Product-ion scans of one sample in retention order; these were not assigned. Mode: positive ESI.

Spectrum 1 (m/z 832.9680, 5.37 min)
strong (>30%): 169.1328 197.1277 223.1083 251.1022 310.2135 520.2075 650.8763 651.3762
medium (5-30%): 270.1082 651.8742

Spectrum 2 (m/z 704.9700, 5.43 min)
strong (>30%): 110.0694 129.1009 136.0750 143.1163 187.1442 201.1250 203.0648 260.1067 373.1881
medium (5-30%): 243.1337

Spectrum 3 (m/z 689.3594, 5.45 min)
strong (>30%): 120.0808 159.0900 159.1118 187.1067 245.1259 531.7914 632.3743 633.3696
medium (5-30%): 268.1591 415.2278

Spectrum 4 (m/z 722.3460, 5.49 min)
strong (>30%): 110.0704 120.0778 129.1013 136.0744
medium (5-30%): 215.1365 216.0996 217.1161 251.1031 320.1156 395.2021

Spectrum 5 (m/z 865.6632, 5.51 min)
strong (>30%): 110.0716 120.0812 129.1010 130.0619 136.0736 159.0920 240.1376 246.1353 815.4077 865.6751

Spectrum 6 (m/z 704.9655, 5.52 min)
strong (>30%): 110.0704 129.1006 136.0762 187.1448 260.1068
medium (5-30%): 197.1272 215.1387 239.1477 520.2630 644.0062

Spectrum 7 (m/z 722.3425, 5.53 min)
strong (>30%): 110.0693 120.0799 129.0993 136.0754 171.1108 217.1197 240.1319 243.1367 267.1047
medium (5-30%): 203.0622

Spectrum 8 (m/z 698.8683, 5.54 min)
strong (>30%): 120.0795 136.0749 185.1672 214.1590 267.1447 295.1378 392.1399 533.2944
medium (5-30%): 213.1559 263.1040

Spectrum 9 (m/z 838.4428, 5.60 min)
strong (>30%): 129.1019 187.1079 200.1014 218.1481 269.1273 271.1754 299.1707 386.2014 632.3716
medium (5-30%): 217.1302

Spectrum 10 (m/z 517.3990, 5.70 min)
strong (>30%): 448.3398 517.3972
medium (5-30%): 412.3184 430.3314 449.3445
weak (<5%): 126.0207 337.2532 394.3122 431.3375 462.2671

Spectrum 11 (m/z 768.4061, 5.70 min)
strong (>30%): 101.0734 120.0784 129.1016 136.0735 201.1217 216.0986 240.1312 243.1331 559.3165 668.8955

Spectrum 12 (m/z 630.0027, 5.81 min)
strong (>30%): 110.0704 120.0796 129.1014 185.1633 201.1067 218.1487 229.1017 235.1112 328.1847 529.2077

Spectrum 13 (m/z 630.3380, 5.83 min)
strong (>30%): 110.0710 120.0797 185.1643 201.1034 213.1603 218.1487 229.1001 235.1077 267.1079 530.2026

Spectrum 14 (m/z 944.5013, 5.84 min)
strong (>30%): 110.0699 120.0776 129.0605 187.0728 211.1031 328.1874 441.3733 554.2366 643.3563 944.5042

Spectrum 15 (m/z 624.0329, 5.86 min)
strong (>30%): 622.0284
medium (5-30%): 540.0056
weak (<5%): 393.9707 477.9888 558.0137

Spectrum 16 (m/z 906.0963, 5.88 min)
strong (>30%): 120.0815 183.1138 228.1318
medium (5-30%): 183.1484 201.1258 245.0790 302.0904 756.4263 757.4285 906.1084

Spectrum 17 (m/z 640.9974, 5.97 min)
strong (>30%): 120.0777 130.0845 186.0825 201.1202 226.1468 282.1395 314.1696 503.0920 538.2775 602.0244

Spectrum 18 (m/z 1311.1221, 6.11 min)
strong (>30%): 120.0805 129.1022 187.1069 527.4553 659.0882
medium (5-30%): 136.0731 191.1146 665.8364 694.8560 1309.5071

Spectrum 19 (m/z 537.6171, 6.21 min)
strong (>30%): 136.0753 201.1218 251.1048
medium (5-30%): 129.1015 141.1034 156.0984 175.1203 217.0827 405.2084 518.2891

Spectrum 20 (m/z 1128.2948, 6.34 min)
strong (>30%): 120.0795 244.1635 406.2326 406.7297 811.4534 812.4513
medium (5-30%): 159.0763 183.1493 229.1171 601.3216

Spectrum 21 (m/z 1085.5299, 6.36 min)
strong (>30%): 120.0833 171.1087 187.1073 374.2072 520.8788 541.3350 622.0243 1008.1323 1082.5298 1085.5327

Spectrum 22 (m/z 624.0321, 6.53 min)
strong (>30%): 622.0281
medium (5-30%): 477.9908 540.0051
weak (<5%): 393.9688 455.9870 558.0139

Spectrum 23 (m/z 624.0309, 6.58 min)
strong (>30%): 622.0286
medium (5-30%): 477.9884 540.0048 558.0145
weak (<5%): 393.9685 455.9848 475.9946

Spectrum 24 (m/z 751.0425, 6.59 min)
strong (>30%): 110.0700 120.0812 129.1019 136.0767 159.0923 171.1133 173.1271 195.0790 217.0798 654.1102

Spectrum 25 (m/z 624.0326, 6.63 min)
strong (>30%): 622.0288
medium (5-30%): 540.0048
weak (<5%): 477.9886 558.0132 624.0329

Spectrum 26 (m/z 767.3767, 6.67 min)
strong (>30%): 110.0705 129.1007 136.0754 159.0863 215.1412 316.1077 429.1967
medium (5-30%): 213.1002 222.1216 242.1860

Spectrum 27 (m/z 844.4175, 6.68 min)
strong (>30%): 110.0685 120.0787 129.1009 136.0757 183.1079 185.1289 201.0854
medium (5-30%): 102.0528 241.0786 638.2962

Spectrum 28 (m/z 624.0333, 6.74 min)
strong (>30%): 622.0287
medium (5-30%): 477.9873 540.0055
weak (<5%): 393.9707 475.9932 558.0167 624.0330

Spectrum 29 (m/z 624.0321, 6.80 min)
strong (>30%): 622.0277
medium (5-30%): 477.9866 540.0047
weak (<5%): 455.9873 475.9923 558.0144

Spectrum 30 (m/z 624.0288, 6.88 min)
strong (>30%): 622.0288
medium (5-30%): 540.0043
weak (<5%): 475.9936 477.9881 558.0159

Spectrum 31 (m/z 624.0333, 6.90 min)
strong (>30%): 622.0284
medium (5-30%): 477.9891 540.0048
weak (<5%): 558.0144

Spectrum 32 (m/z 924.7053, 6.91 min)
strong (>30%): 129.1010 924.7003
medium (5-30%): 120.0811 136.0745 159.0918 169.0979 183.1501 199.1055 219.0813 922.0064

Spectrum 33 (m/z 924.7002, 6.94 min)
strong (>30%): 924.7015
medium (5-30%): 110.0698 129.1015 136.0737
weak (<5%): 130.0620 201.1264 217.0832 243.1317 423.3665 622.0328

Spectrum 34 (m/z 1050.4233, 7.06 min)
strong (>30%): 120.0800 129.1009 244.0919 357.1424
medium (5-30%): 136.0743 159.0780 227.1025 231.1003 246.1091 571.2894

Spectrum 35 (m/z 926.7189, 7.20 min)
strong (>30%): 926.7146
medium (5-30%): 110.0692 120.0806 129.1011 159.0901 183.1086 186.1267 924.6966
weak (<5%): 197.1292 219.0768

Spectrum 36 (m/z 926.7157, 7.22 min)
strong (>30%): 926.7164
weak (<5%): 110.0709 129.1011 147.1144 183.1086 201.1228 394.3189 817.4141 908.7183 909.7009

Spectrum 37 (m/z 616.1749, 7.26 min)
strong (>30%): 557.1614 616.1761
medium (5-30%): 498.1520 558.1655 559.1665 614.1810
weak (<5%): 334.0236 367.2487 553.2529 555.1667

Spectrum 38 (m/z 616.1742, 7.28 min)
strong (>30%): 557.1635 616.1744
medium (5-30%): 558.1675 614.1809
weak (<5%): 330.1321 343.9681 498.1588 502.2529 556.9805 559.1653

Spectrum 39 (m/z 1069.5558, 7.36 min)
strong (>30%): 423.3607
medium (5-30%): 127.0387 129.1021 187.1506 217.1926 251.0964 424.3721 425.3652 441.3653 567.3975

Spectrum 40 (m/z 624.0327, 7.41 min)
strong (>30%): 622.0290
medium (5-30%): 540.0065
weak (<5%): 393.9719 455.9888 477.9886 558.0164

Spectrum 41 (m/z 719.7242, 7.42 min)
strong (>30%): 129.1018 159.0911 175.1182 187.1456 201.1222 470.3093 471.3147 583.3842
medium (5-30%): 257.1650 583.3412

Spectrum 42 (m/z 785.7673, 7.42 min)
strong (>30%): 129.1029 136.0708 159.0847 622.0293
medium (5-30%): 120.0791 199.1386 254.1495 296.0702 299.1396 300.1552

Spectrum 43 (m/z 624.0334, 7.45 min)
strong (>30%): 622.0286
medium (5-30%): 477.9879 540.0050
weak (<5%): 393.9708 455.9855 475.9931 558.0163 624.0327

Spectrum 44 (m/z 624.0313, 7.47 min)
strong (>30%): 622.0284
medium (5-30%): 477.9879 540.0049 558.0168
weak (<5%): 393.9696 475.9939

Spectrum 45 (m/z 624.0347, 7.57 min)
strong (>30%): 622.0286
medium (5-30%): 540.0048 558.0151
weak (<5%): 455.9854 475.9932 477.9884

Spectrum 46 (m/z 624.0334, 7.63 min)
strong (>30%): 622.0286
medium (5-30%): 540.0051
weak (<5%): 393.9696 455.9838 475.9940 477.9893 558.0166

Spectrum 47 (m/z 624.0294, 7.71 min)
strong (>30%): 622.0280
medium (5-30%): 477.9892 540.0049 558.0143
weak (<5%): 393.9695 475.9943

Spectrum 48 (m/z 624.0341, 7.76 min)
strong (>30%): 622.0287
medium (5-30%): 477.9890 540.0050
weak (<5%): 475.9916 558.0147

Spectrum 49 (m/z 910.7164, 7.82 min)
strong (>30%): 910.7180
medium (5-30%): 120.0766 129.1040 201.1265 204.0836 229.0894 703.8131 755.4175 772.4088 908.7399

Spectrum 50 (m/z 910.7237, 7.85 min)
strong (>30%): 910.7244
medium (5-30%): 102.0551 120.0821 129.1048 136.0754 199.1779 215.1358 284.1623 437.1898 529.2603

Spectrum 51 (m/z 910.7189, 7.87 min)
strong (>30%): 910.7223
medium (5-30%): 110.0697 129.1029 136.0734 155.0773 171.1105 231.1201 489.2376 622.0494 736.4048

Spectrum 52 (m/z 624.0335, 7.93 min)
strong (>30%): 622.0283
medium (5-30%): 477.9887 540.0048
weak (<5%): 393.9711 455.9859 475.9908 558.0124

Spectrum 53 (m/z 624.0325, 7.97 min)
strong (>30%): 622.0281
medium (5-30%): 477.9890 540.0058 558.0147
weak (<5%): 393.9709 455.9871 475.9928 624.0325

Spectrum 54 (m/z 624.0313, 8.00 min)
strong (>30%): 622.0280
medium (5-30%): 477.9895 540.0045
weak (<5%): 393.9704 455.9870 475.9936 558.0162

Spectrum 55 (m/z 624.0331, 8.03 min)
strong (>30%): 622.0291
medium (5-30%): 477.9880 540.0058
weak (<5%): 393.9700 475.9924 558.0145 624.0356

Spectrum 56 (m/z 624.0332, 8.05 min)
strong (>30%): 622.0289
medium (5-30%): 477.9901 540.0051 558.0154
weak (<5%): 393.9713 413.9755 475.9934

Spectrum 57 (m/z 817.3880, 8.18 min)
strong (>30%): 120.0833 129.1014 361.0371 379.0500 817.3935
medium (5-30%): 110.0685 203.0161 209.0840 509.0515 744.3713

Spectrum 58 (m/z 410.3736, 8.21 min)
strong (>30%): 323.2289 348.3229 376.3196
medium (5-30%): 111.1141 123.1136 135.1153 321.3157 333.3172 359.2492 410.3742

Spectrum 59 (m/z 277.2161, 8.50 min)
strong (>30%): 104.1053 112.9909 136.9304 162.9473 184.0725 192.9584 210.9706
medium (5-30%): 118.9167 158.0359 180.9540

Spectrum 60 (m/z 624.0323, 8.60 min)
strong (>30%): 622.0289
medium (5-30%): 477.9876 540.0058
weak (<5%): 393.9709 475.9913 558.0117

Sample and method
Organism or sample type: Mus musculus
MS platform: maXis
Preparation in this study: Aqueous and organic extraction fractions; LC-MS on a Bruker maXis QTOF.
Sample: extract: aqueous
Data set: Mouse dataset
Tags: Mouse
Repository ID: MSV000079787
